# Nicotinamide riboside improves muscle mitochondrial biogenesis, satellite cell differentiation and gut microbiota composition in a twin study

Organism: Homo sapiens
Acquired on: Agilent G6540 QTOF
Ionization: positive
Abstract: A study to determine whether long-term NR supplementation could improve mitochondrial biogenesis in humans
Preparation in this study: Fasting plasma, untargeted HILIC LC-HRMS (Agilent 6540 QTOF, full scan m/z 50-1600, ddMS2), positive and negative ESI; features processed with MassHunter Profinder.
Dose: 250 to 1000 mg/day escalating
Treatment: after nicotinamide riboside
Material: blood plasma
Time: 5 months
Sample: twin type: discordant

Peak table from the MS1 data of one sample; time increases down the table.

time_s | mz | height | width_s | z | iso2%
189 | 665.459 | 4.3e2 | 6 | - | -
189 | 391.283 | 3.8e2 | 5 | - | -
189 | 199.130 | 5.3e2 | 9 | - | -
189 | 553.292 | 4.4e2 | 5 | - | -
189 | 675.675 | 4.1e2 | 4 | - | -
190 | 496.343 | 5.0e2 | 7 | - | -
190 | 257.224 | 4.4e2 | 5 | - | -
191 | 145.985 | 8.9e2 | 12 | - | -
191 | 409.370 | 6.1e2 | 9 | - | -
191 | 210.161 | 6.0e2 | 22 | - | -
191 | 176.141 | 4.5e2 | 4 | - | -
191 | 359.121 | 4.2e2 | 4 | - | -
191 | 137.070 | 4.1e2 | 7 | - | -
191 | 378.324 | 6.4e2 | 7 | - | -
191 | 158.964 | 6.3e2 | 11 | - | -
191 | 272.231 | 4.2e2 | 10 | - | -
191 | 349.295 | 4.0e2 | 7 | - | -
191 | 147.056 | 3.9e2 | 8 | - | -
192 | 213.195 | 4.9e2 | 8 | - | -
192 | 206.190 | 4.9e2 | 11 | - | -
192 | 90.935 | 4.5e2 | 7 | - | -
192 | 156.112 | 4.4e2 | 20 | - | -
192 | 214.180 | 4.1e2 | 5 | - | -
192 | 204.574 | 5.8e2 | 4 | - | -
192 | 155.118 | 5.2e2 | 5 | - | -
192 | 111.091 | 4.3e2 | 8 | - | -
193 | 227.171 | 1.2e3 | 6 | - | -
193 | 226.107 | 8.9e2 | 6 | - | -
193 | 407.238 | 7.2e2 | 3 | - | -
193 | 289.291 | 5.1e2 | 15 | - | -
193 | 174.125 | 4.1e2 | 10 | - | -
194 | 60.080 | 8.5e2 | 5 | - | -
194 | 256.174 | 5.2e2 | 7 | - | -
194 | 336.313 | 9.0e2 | 12 | - | -
194 | 157.170 | 4.4e2 | 11 | - | -
195 | 422.301 | 7.6e2 | 5 | - | -
195 | 208.136 | 5.1e2 | 7 | - | -
195 | 659.510 | 4.9e2 | 18 | - | -
195 | 300.201 | 3.9e2 | 7 | - | -
196 | 274.873 | 1.4e3 | 2 | - | -
196 | 358.833 | 1.1e3 | 2 | - | -
196 | 190.912 | 9.5e2 | 6 | - | -
196 | 112.896 | 8.3e2 | 4 | - | -
196 | 281.091 | 6.6e2 | 2 | - | -
196 | 242.223 | 6.2e2 | 8 | - | -
196 | 200.129 | 5.3e2 | 3 | - | -
196 | 316.320 | 4.1e2 | 6 | - | -
196 | 230.187 | 1.1e3 | 5 | - | -
196 | 701.408 | 9.9e2 | 5 | 1 | -
196 | 778.639 | 8.4e2 | 2 | - | -
196 | 946.562 | 7.3e2 | 2 | - | -
196 | 266.152 | 7.3e2 | 11 | - | -
196 | 526.757 | 7.1e2 | 2 | - | -
196 | 610.717 | 6.8e2 | 3 | - | -
197 | 183.006 | 1.4e3 | 4 | - | -
197 | 189.051 | 1.3e3 | 2 | - | -
197 | 630.685 | 5.0e2 | 7 | - | -
197 | 546.726 | 8.3e2 | 7 | - | -
197 | 1304.372 | 4.3e2 | 6 | - | -
198 | 1046.493 | 2.3e3 | 7 | - | -
198 | 156.042 | 2.1e3 | 4 | - | -
198 | 1130.455 | 2.0e3 | 7 | - | -
198 | 385.270 | 1.2e3 | 9 | - | -
198 | 1134.453 | 9.9e2 | 7 | - | -
198 | 879.573 | 8.8e2 | 7 | - | -
198 | 714.647 | 7.8e2 | 6 | - | -
198 | 1551.263 | 7.1e2 | 6 | - | -
198 | 575.489 | 6.8e2 | 6 | - | -
198 | 922.550 | 5.8e2 | 6 | - | -
198 | 459.772 | 4.4e2 | 5 | - | -
198 | 1136.452 | 4.3e2 | 6 | - | -
199 | 503.332 | 1.7e3 | 9 | - | -
199 | 1300.376 | 1.7e3 | 7 | - | -
199 | 429.295 | 1.4e3 | 9 | - | -
199 | 1298.376 | 1.4e3 | 7 | 1 | -
199 | 1302.373 | 1.2e3 | 6 | - | -
199 | 1382.333 | 1.2e3 | 7 | 1 | -
199 | 1215.417 | 1.1e3 | 6 | - | -
199 | 1006.511 | 1.0e3 | 5 | 1 | -
199 | 635.410 | 7.9e2 | 7 | - | -
199 | 1425.315 | 7.7e2 | 6 | - | -
199 | 1175.437 | 7.6e2 | 4 | - | -
199 | 466.289 | 6.8e2 | 7 | - | -
199 | 1467.300 | 6.4e2 | 6 | - | -
199 | 605.399 | 6.0e2 | 7 | - | -
199 | 1427.316 | 5.8e2 | 6 | - | -
199 | 1220.409 | 5.1e2 | 6 | - | -
199 | 474.323 | 4.5e2 | 6 | - | -
199 | 1052.488 | 4.4e2 | 6 | - | -
199 | 326.040 | 4.0e2 | 5 | - | -
199 | 1384.830 | 3.9e2 | 6 | - | -
199 | 1384.336 | 1.9e3 | 7 | 1 | 58
199 | 1468.296 | 1.7e3 | 7 | 1 | -
199 | 966.530 | 1.0e3 | 7 | - | -
199 | 798.606 | 9.7e2 | 5 | - | -
199 | 1133.451 | 8.0e2 | 6 | - | -
199 | 1341.359 | 7.3e2 | 4 | 1 | -
199 | 1173.435 | 6.7e2 | 6 | - | -
199 | 53.769 | 6.4e2 | 4 | - | -
199 | 462.764 | 6.1e2 | 4 | - | -
199 | 921.556 | 5.1e2 | 4 | - | -
199 | 1088.473 | 4.4e2 | 4 | - | -
200 | 1216.414 | 2.3e3 | 7 | 1 | 60
200 | 459.306 | 1.9e3 | 9 | - | -
200 | 547.358 | 1.3e3 | 9 | - | -
200 | 517.347 | 1.0e3 | 9 | 1 | -
200 | 376.807 | 1.0e3 | 5 | - | -
200 | 882.568 | 9.2e2 | 7 | - | -
200 | 577.368 | 8.2e2 | 8 | - | -
200 | 1595.242 | 6.2e2 | 6 | - | -
200 | 679.435 | 4.3e2 | 9 | - | -
200 | 591.385 | 1.2e3 | 6 | 1 | -
200 | 294.843 | 1.2e3 | 4 | - | -
200 | 533.342 | 1.1e3 | 7 | - | -
200 | 1005.509 | 9.7e2 | 6 | - | -
200 | 1258.395 | 8.9e2 | 6 | 1 | -
200 | 1090.468 | 8.7e2 | 4 | 1 | 42
200 | 1466.294 | 8.5e2 | 7 | - | -
200 | 504.332 | 8.1e2 | 4 | - | -
200 | 561.373 | 6.6e2 | 9 | 1 | -
200 | 1257.393 | 6.2e2 | 6 | - | -
200 | 1387.335 | 4.1e2 | 6 | 1 | -
200 | 837.592 | 4.0e2 | 5 | - | -
200 | 968.528 | 4.0e2 | 6 | - | -
201 | 374.808 | 2.4e3 | 7 | - | -
201 | 460.767 | 2.4e3 | 7 | - | -
201 | 712.648 | 2.4e3 | 7 | - | -
201 | 1214.413 | 1.5e3 | 6 | - | -
201 | 1552.257 | 1.5e3 | 6 | 1 | -
201 | 489.316 | 1.3e3 | 8 | 1 | -
201 | 376.804 | 1.1e3 | 7 | - | -
201 | 1047.491 | 1.1e3 | 6 | - | -
201 | 1131.455 | 1.1e3 | 6 | - | -
201 | 473.321 | 1.1e3 | 10 | - | -
201 | 1301.376 | 9.0e2 | 6 | - | -
201 | 965.533 | 7.1e2 | 6 | - | -
201 | 1509.271 | 4.3e2 | 4 | - | -
201 | 1593.236 | 4.2e2 | 5 | - | -
201 | 1555.248 | 4.0e2 | 5 | - | -
201 | 446.293 | 3.9e2 | 4 | - | -
202 | 460.309 | 8.6e2 | 8 | - | -
202 | 1550.261 | 7.6e2 | 6 | - | -
202 | 621.395 | 6.6e2 | 10 | - | -
202 | 277.103 | 4.4e2 | 9 | - | -
202 | 196.073 | 1.8e3 | 5 | - | -
202 | 80.993 | 1.6e3 | 9 | - | -
202 | 795.612 | 6.2e2 | 6 | - | -
202 | 548.361 | 4.9e2 | 9 | - | -
202 | 649.422 | 4.0e2 | 7 | - | -
203 | 282.813 | 1.3e3 | 2 | - | -
203 | 401.265 | 1.0e3 | 10 | - | -
203 | 189.053 | 9.2e2 | 4 | - | -
203 | 448.738 | 8.1e2 | 2 | - | -
203 | 233.079 | 6.4e2 | 8 | - | -
203 | 430.300 | 4.3e2 | 8 | - | -
203 | 422.304 | 6.4e2 | 4 | - | -
204 | 198.128 | 1.6e3 | 5 | - | -
205 | 838.638 | 1.8e3 | 2 | - | -
205 | 840.639 | 1.8e3 | 2 | - | -
205 | 861.568 | 1.6e3 | 2 | - | -
205 | 836.644 | 1.4e3 | 2 | - | -
205 | 408.367 | 1.4e3 | 6 | 1 | -
205 | 819.711 | 1.3e3 | 2 | - | -
205 | 857.573 | 1.3e3 | 2 | - | -
205 | 882.496 | 1.2e3 | 4 | - | -
205 | 288.289 | 1.2e3 | 5 | - | -
205 | 985.146 | 1.1e3 | 3 | - | -
205 | 880.496 | 1.1e3 | 3 | - | -
205 | 924.355 | 9.4e2 | 4 | - | -
205 | 966.215 | 9.2e2 | 3 | - | -
205 | 922.358 | 9.2e2 | 4 | - | -
205 | 884.493 | 8.7e2 | 3 | - | -
205 | 227.173 | 7.0e2 | 8 | - | -
205 | 926.352 | 5.9e2 | 4 | - | -
205 | 920.363 | 5.7e2 | 3 | - | -
205 | 928.351 | 5.6e2 | 4 | - | -
205 | 855.571 | 5.5e2 | 4 | - | -
205 | 143.118 | 5.3e2 | 6 | - | -
205 | 1233.867 | 5.2e2 | 2 | - | -
205 | 199.128 | 4.6e2 | 4 | - | -
205 | 490.547 | 4.5e2 | 8 | - | -
205 | 886.495 | 4.5e2 | 5 | - | -
205 | 1010.070 | 2.3e3 | 3 | - | -
205 | 166.087 | 2.2e3 | 4 | 1 | -
205 | 1006.076 | 2.2e3 | 3 | 1 | -
205 | 264.755 | 1.7e3 | 13 | - | -
205 | 1004.080 | 1.6e3 | 3 | - | -
205 | 310.309 | 1.6e3 | 9 | - | -
205 | 817.711 | 1.5e3 | 2 | - | -
205 | 486.551 | 1.2e3 | 13 | - | -
205 | 987.143 | 1.1e3 | 3 | - | -
205 | 842.636 | 1.1e3 | 3 | - | -
205 | 350.325 | 1.0e3 | 4 | - | -
205 | 878.501 | 1.0e3 | 2 | - | -
205 | 786.277 | 8.5e2 | 3 | - | -
205 | 796.783 | 8.3e2 | 2 | - | -
205 | 943.287 | 8.2e2 | 3 | - | -
205 | 784.279 | 8.2e2 | 3 | - | -
205 | 968.210 | 8.1e2 | 4 | - | -
205 | 945.288 | 8.0e2 | 4 | - | -
